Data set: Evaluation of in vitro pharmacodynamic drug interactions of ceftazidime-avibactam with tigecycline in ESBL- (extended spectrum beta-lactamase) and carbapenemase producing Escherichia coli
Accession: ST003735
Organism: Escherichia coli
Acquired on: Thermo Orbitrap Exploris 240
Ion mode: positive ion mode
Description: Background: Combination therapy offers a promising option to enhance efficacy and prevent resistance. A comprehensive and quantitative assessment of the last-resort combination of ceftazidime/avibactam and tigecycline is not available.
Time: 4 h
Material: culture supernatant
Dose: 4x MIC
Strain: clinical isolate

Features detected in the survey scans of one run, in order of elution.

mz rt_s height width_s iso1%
783.541 117 9.3e5 11 -
487.312 117 8.8e5 13 32
175.086 117 7.8e5 6 -
198.132 117 6.1e5 11 -
568.333 117 5.9e5 16 -
587.384 117 4.9e5 12 -
244.131 117 4.7e5 8 -
584.365 118 4.1e6 8 29
473.296 118 7.4e5 16 -
340.186 119 4.3e6 18 -
360.213 119 1.4e6 96 -
74.060 119 7.3e5 130 -
201.160 119 6.4e5 9 -
378.214 119 5.4e5 15 -
503.217 119 5.0e5 16 -
471.245 120 2.6e6 31 22
251.141 120 9.6e5 12 -
321.111 121 5.7e5 7 -
555.244 121 5.2e5 9 -
87.100 121 4.9e5 25 -
440.181 122 1.6e6 10 27
216.142 122 6.8e5 26 -
226.119 122 5.5e5 17 -
346.233 122 5.1e5 18 -
113.107 122 5.0e5 9 -
671.470 123 4.0e6 14 34
298.176 123 1.1e6 14 -
339.166 123 9.6e5 15 35
97.076 123 7.7e5 5 -
231.162 123 7.0e5 12 -
585.433 123 6.2e5 9 -
390.177 123 5.3e5 7 -
324.203 123 4.8e5 7 -
594.397 124 5.2e6 11 39
659.470 124 4.0e6 14 37
588.432 124 3.8e6 11 29
344.239 124 1.6e6 10 -
323.139 124 1.4e6 7 -
719.469 124 1.2e6 7 42
273.127 124 1.1e6 12 -
314.171 124 1.0e6 15 -
371.207 124 5.7e5 11 -
165.102 125 1.5e6 8 -
87.100 125 7.0e5 16 -
76.389 125 6.4e5 7 -
215.139 126 4.6e6 38 -
293.113 126 3.2e6 6 15
345.251 126 2.9e6 9 -
86.095 126 2.4e6 13 -
725.456 126 7.0e5 7 54
675.464 126 5.9e5 9 -
182.081 126 4.7e5 25 -
574.417 127 3.5e6 10 29
709.482 127 3.1e6 7 43
382.210 127 3.1e6 8 17
573.405 127 2.2e6 11 -
130.086 127 8.9e5 13 -
86.064 127 6.8e5 6 -
606.386 127 5.6e5 15 -
366.236 128 2.6e6 12 20
707.467 128 1.2e6 8 51
326.243 128 1.1e6 6 -
346.143 128 7.9e5 16 -
185.165 129 4.4e6 8 11
344.265 129 2.5e6 9 -
212.103 129 1.3e6 6 -
305.170 129 8.5e5 18 -
247.111 129 8.0e5 8 -
135.092 129 7.7e5 6 -
233.174 129 6.7e5 21 -
679.437 129 6.6e5 12 30
461.242 129 6.1e5 24 -
247.144 129 6.1e5 42 -
352.132 129 5.6e5 12 -
723.440 129 5.0e5 6 -
380.194 129 1.3e6 13 22
170.081 129 9.0e5 8 -
269.186 129 6.2e5 10 -
245.178 129 6.1e5 8 -
344.244 130 4.2e6 6 -
392.181 130 3.6e6 11 23
342.252 130 2.3e6 10 -
364.221 130 1.4e6 12 -
470.297 130 9.8e5 55 -
622.416 130 8.4e5 12 -
365.207 130 6.3e5 18 -
85.560 130 6.0e5 8 -
132.102 131 4.8e6 20 -
211.144 131 3.0e6 24 11
70.064 131 2.9e6 14 7
342.249 131 2.3e6 8 -
277.122 131 1.5e6 10 -
231.162 131 1.3e6 10 -
231.177 131 9.4e5 8 -
279.134 131 9.3e5 19 -
281.177 131 7.7e5 3 -
302.207 131 6.7e5 39 -
705.451 131 5.7e5 10 -
229.147 131 5.5e5 12 -
342.152 131 5.5e5 9 -
102.102 132 1.2e6 6 -
228.416 132 8.3e5 14 -
253.154 132 5.4e5 5 -
343.236 133 3.0e6 10 -
408.249 133 1.9e6 10 35
183.149 133 1.6e6 12 -
123.092 133 9.8e5 12 -
231.178 133 7.6e5 9 -
309.181 133 5.3e5 18 -
289.154 134 4.3e6 8 -
120.081 134 3.2e6 12 10
592.381 134 1.3e6 9 41
570.386 134 1.2e6 8 31
253.157 134 9.4e5 39 -
369.213 134 8.7e5 15 -
647.375 134 7.5e5 6 24
386.239 134 5.1e5 8 -
321.144 134 5.1e5 10 -
229.162 134 4.8e5 15 -
669.454 135 3.1e6 11 41
657.454 135 3.0e6 12 38
130.050 135 2.0e6 80 -
306.144 135 1.6e6 10 25
374.228 135 9.6e5 55 25
780.521 135 5.1e5 15 64
70.065 136 3.2e6 157 -
482.297 136 1.4e6 9 28
410.171 136 1.1e6 9 -
215.102 136 1.1e6 15 -
219.080 136 9.7e5 8 -
279.180 136 8.9e5 7 -
303.170 136 5.8e5 7 -
280.167 136 5.7e5 6 -
171.076 136 5.7e5 7 -
514.323 137 1.7e6 51 31
271.165 137 1.4e6 8 -
136.062 137 9.9e5 7 -
594.385 137 5.1e5 8 -
203.139 137 4.8e5 19 -
289.139 138 1.1e6 6 -
768.522 138 9.9e5 8 38
229.147 138 6.1e5 11 -
300.155 139 2.2e6 12 -
144.065 139 5.6e5 29 -
362.211 139 5.1e5 11 -
377.145 140 1.0e6 7 -
539.285 140 6.0e5 11 31
87.100 141 6.4e5 4 -
259.129 141 6.3e5 12 -
449.273 142 7.6e5 12 -
546.386 142 6.3e5 25 -
331.150 142 4.9e5 9 -
465.247 142 4.8e5 8 -
139.050 142 2.9e6 7 -
677.434 142 8.4e5 11 37
356.265 142 7.2e5 10 -
374.171 142 5.6e5 14 -
742.506 142 5.3e5 7 -
231.113 142 5.2e5 7 -
74.096 143 1.9e6 8 -
378.238 143 9.7e5 11 -
337.223 143 9.2e5 11 20
553.229 143 7.6e5 8 -
303.191 143 7.1e5 11 -
99.092 144 4.9e6 5 -
754.506 144 2.0e6 9 42
505.229 144 6.1e5 17 -
268.104 145 1.2e6 7 -
277.118 146 3.2e6 12 16
306.108 146 2.0e6 6 -
288.098 146 1.9e6 6 -
550.287 146 1.7e6 6 31
544.334 146 1.1e6 12 43
245.240 146 9.0e5 7 -
333.221 146 8.0e5 41 -
604.333 146 7.3e5 9 56
245.204 146 5.4e5 10 -
245.172 146 5.2e5 11 -
572.401 147 3.1e6 9 30
246.183 147 3.0e6 19 -
489.364 147 1.1e6 7 28
323.139 147 1.0e6 6 -
525.375 147 8.1e5 6 -
426.307 147 8.0e5 7 -
521.297 147 6.9e5 7 -
251.138 147 5.4e5 19 -
618.349 147 4.9e5 9 -
376.223 148 3.0e6 11 22
657.396 148 1.9e6 18 40
560.401 148 1.8e6 21 -
537.376 148 1.1e6 7 31
209.128 148 1.1e6 12 -
251.161 148 1.0e6 9 -
61.297 148 9.3e5 19 -
576.396 148 6.3e5 15 -
187.144 148 5.7e5 23 -
558.386 149 1.6e6 16 -
118.122 149 1.6e6 9 -
358.208 149 1.6e6 6 22
305.149 149 1.4e6 9 22
